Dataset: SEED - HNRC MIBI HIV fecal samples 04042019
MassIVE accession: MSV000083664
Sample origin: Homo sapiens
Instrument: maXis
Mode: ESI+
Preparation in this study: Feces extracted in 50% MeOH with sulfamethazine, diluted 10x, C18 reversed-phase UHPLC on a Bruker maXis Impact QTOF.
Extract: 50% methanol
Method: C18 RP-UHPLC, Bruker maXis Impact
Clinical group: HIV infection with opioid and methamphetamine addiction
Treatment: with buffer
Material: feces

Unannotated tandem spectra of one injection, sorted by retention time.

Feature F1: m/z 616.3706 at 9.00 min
(125.9928 8),(331.9494 9),(352.9429 7),(393.9680 22),(413.9745 9),(414.2994 22),(415.9676 12),(455.9897 29),(457.9790 11),(475.9872 26),
(477.9897 43),(540.0081 87),(558.0154 28),(616.3709 100)

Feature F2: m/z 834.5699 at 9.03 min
(109.1026 1),(254.2085 1),(255.2134 1),(581.3623 1),(776.5451 2),(777.5461 1),(834.5712 100)

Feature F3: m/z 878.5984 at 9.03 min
(857.6102 2),(878.5944 100)

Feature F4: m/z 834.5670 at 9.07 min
(184.0716 2),(361.2367 2),(693.5132 1),(715.4778 1),(776.5354 7),(777.5436 2),(834.5710 100)

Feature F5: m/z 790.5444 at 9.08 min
(255.2166 1),(488.2189 1),(770.5609 1),(790.5446 100)

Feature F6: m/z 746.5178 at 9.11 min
(80.9492 1),(184.8892 1),(746.5174 100)

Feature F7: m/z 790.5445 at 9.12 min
(254.2053 2),(790.5450 100)

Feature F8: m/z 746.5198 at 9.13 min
(254.2072 1),(493.3212 1),(746.5184 100)

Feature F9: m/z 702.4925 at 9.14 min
(142.9418 1),(306.2795 1),(702.4913 100)

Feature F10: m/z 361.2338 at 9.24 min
(184.8906 13),(361.2327 100)

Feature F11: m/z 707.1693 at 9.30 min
(184.8875 3),(216.9282 2),(281.0500 4),(284.8142 2),(285.0144 2),(299.0648 3),(301.0588 3),(355.2556 2),(356.0651 3),(357.0674 12),
(373.1035 2),(431.0892 3),(705.4800 2),(707.1682 100)

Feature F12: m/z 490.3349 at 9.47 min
(80.9493 2),(177.0894 1),(184.8877 2),(208.0424 18),(209.0424 1),(472.3273 2),(487.3597 1),(490.3358 100)

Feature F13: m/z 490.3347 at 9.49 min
(80.9499 2),(184.8878 3),(208.0434 23),(216.9193 2),(472.3279 3),(490.3348 100)

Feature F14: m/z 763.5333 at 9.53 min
(206.8952 4),(587.5466 4),(595.4438 4),(761.5591 4),(763.5362 100)

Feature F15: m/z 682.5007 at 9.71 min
(316.1813 3),(538.5204 5),(625.4250 3),(679.4307 3),(680.4354 4),(682.4998 100)

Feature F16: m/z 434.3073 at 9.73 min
(151.0743 2),(184.8861 3),(434.3078 100)

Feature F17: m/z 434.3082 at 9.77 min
(80.9474 6),(414.3139 4),(434.3099 100)

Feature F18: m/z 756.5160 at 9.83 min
(108.0856 3),(216.9240 2),(476.2740 13),(477.2701 2),(756.5150 100)

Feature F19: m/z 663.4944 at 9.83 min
(128.0300 4),(403.2652 2),(414.2977 3),(421.2701 16),(422.2735 2),(576.4657 11),(577.4639 4),(645.4786 5),(646.4929 2),(663.4924 100)

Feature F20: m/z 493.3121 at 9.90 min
(80.9486 8),(184.8896 8),(187.0354 25),(244.8410 6),(336.8043 7),(453.3390 8),(490.3298 7),(490.3738 5),(491.3028 6),(493.3145 100)

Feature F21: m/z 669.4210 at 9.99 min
(121.1002 7),(135.1171 6),(158.0791 14),(177.1274 7),(201.1649 13),(215.1785 16),(229.1639 9),(243.2113 7),(252.1625 6),(321.2551 11),
(339.2702 24),(414.2999 100),(415.3032 24),(669.4172 91)

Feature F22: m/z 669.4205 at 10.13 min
(138.9088 5),(201.1579 8),(206.8909 6),(208.8921 5),(414.3010 17),(471.3387 5),(669.4188 100)

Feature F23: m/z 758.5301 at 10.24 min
(216.9236 1),(226.9551 1),(476.2762 12),(477.2797 5),(478.2810 1),(755.4754 1),(756.5402 2),(758.5298 100)

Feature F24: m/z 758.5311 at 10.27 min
(206.8947 2),(318.7901 2),(476.2750 13),(477.2816 4),(756.5440 2),(758.5327 100)

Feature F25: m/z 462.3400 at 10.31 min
(80.9485 3),(82.9452 2),(462.3411 100)

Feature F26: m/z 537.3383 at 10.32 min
(90.9783 3),(184.8887 4),(206.8922 3),(282.2787 32),(283.2836 8),(299.3018 4),(537.3400 100)

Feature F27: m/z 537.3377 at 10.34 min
(80.9480 4),(206.8945 4),(281.2940 5),(282.2802 29),(283.2805 9),(299.3058 5),(300.3079 4),(363.7824 5),(537.3388 100)

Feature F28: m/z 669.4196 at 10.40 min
(90.9761 6),(216.9243 10),(414.2991 4),(415.2991 5),(612.4623 6),(666.7684 4),(667.4640 20),(667.7877 16),(669.4175 100)

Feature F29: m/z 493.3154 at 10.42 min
(82.9461 5),(151.0734 4),(158.9650 5),(184.8833 6),(242.8478 4),(318.8042 4),(336.8020 4),(490.3254 4),(490.3681 10),(493.3139 100)

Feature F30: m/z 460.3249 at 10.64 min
(80.9483 4),(90.9769 12),(138.9044 4),(184.8895 4),(194.0282 11),(195.0322 14),(457.3135 4),(460.3236 100)

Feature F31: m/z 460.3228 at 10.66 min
(80.9487 3),(90.9773 4),(158.9620 3),(184.8899 5),(194.0289 19),(195.0358 7),(460.3246 100)

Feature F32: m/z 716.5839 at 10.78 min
(158.0799 11),(215.1815 10),(229.1602 12),(229.1900 10),(252.1563 7),(321.2592 17),(322.2586 8),(339.2676 31),(414.3023 100),(415.3047 34),
(675.4919 22),(676.4958 9),(713.4449 70),(714.4491 42)

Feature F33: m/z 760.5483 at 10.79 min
(80.9499 3),(198.8616 3),(476.2740 11),(639.4958 3),(679.5389 3),(701.5079 35),(702.5103 21),(703.5141 7),(757.4681 21),(758.4742 16),
(760.5497 100)

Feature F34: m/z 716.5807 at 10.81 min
(158.0795 7),(161.1367 11),(163.1103 8),(216.9225 7),(229.1636 6),(321.2607 15),(339.2683 24),(414.2993 63),(415.3040 21),(675.4925 50),
(676.4937 20),(677.4984 8),(713.4448 100),(714.4499 39)

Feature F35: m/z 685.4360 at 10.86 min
(216.9214 1),(685.4369 100)

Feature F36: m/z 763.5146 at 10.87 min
(101.0708 100),(226.9482 4),(701.5131 21),(702.5161 9),(703.5135 5),(760.5522 9),(761.4754 4),(761.5564 10)

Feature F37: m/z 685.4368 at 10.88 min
(685.4364 100)

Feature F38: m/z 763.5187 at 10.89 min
(101.0714 100),(102.0710 10),(226.9488 6),(419.2548 3),(685.4297 4),(701.5042 10),(702.5156 12),(760.5436 10),(761.4633 4),(761.5511 7)

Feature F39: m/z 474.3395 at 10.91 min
(80.9459 1),(208.0433 13),(209.0494 10),(471.3295 2),(472.3385 1),(474.3405 100)

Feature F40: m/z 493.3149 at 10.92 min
(82.9452 3),(90.9770 5),(158.9607 3),(184.8870 3),(490.3726 29),(491.2938 4),(491.3715 22),(493.3140 100)

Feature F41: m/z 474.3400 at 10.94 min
(208.0426 15),(209.0489 8),(210.0504 1),(474.3403 100)

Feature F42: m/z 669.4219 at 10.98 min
(158.9663 7),(216.9230 4),(226.9526 13),(667.5265 5),(669.4200 100)

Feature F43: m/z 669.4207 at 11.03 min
(208.8929 5),(216.9218 11),(218.9183 5),(226.9515 8),(252.1579 4),(323.2699 7),(341.2792 5),(416.3140 5),(669.4185 100)

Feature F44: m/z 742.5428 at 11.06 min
(200.9526 6),(216.9216 15),(226.9457 9),(460.2792 28),(461.2837 6),(513.0036 6),(615.4894 7),(701.5007 7),(703.5093 8),(740.1617 13),
(740.5016 10),(740.8367 6),(742.5362 100)

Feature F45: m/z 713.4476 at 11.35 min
(158.9661 10),(216.9241 12),(226.9510 7),(474.3511 6),(559.5146 5),(713.4420 100)

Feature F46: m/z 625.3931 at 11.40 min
(393.9698 3),(413.9762 4),(455.9869 4),(477.9919 6),(540.0067 14),(541.0110 3),(558.0156 5),(622.0305 100),(623.0351 26),(625.3951 51)

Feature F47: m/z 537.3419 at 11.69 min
(200.1011 2),(281.2946 5),(282.2791 24),(283.2830 6),(299.3049 4),(535.3248 3),(537.3412 100)

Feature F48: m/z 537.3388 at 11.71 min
(111.0428 2),(158.9624 2),(226.9534 2),(281.2956 3),(282.2808 20),(283.2870 3),(299.3017 4),(537.3416 100)
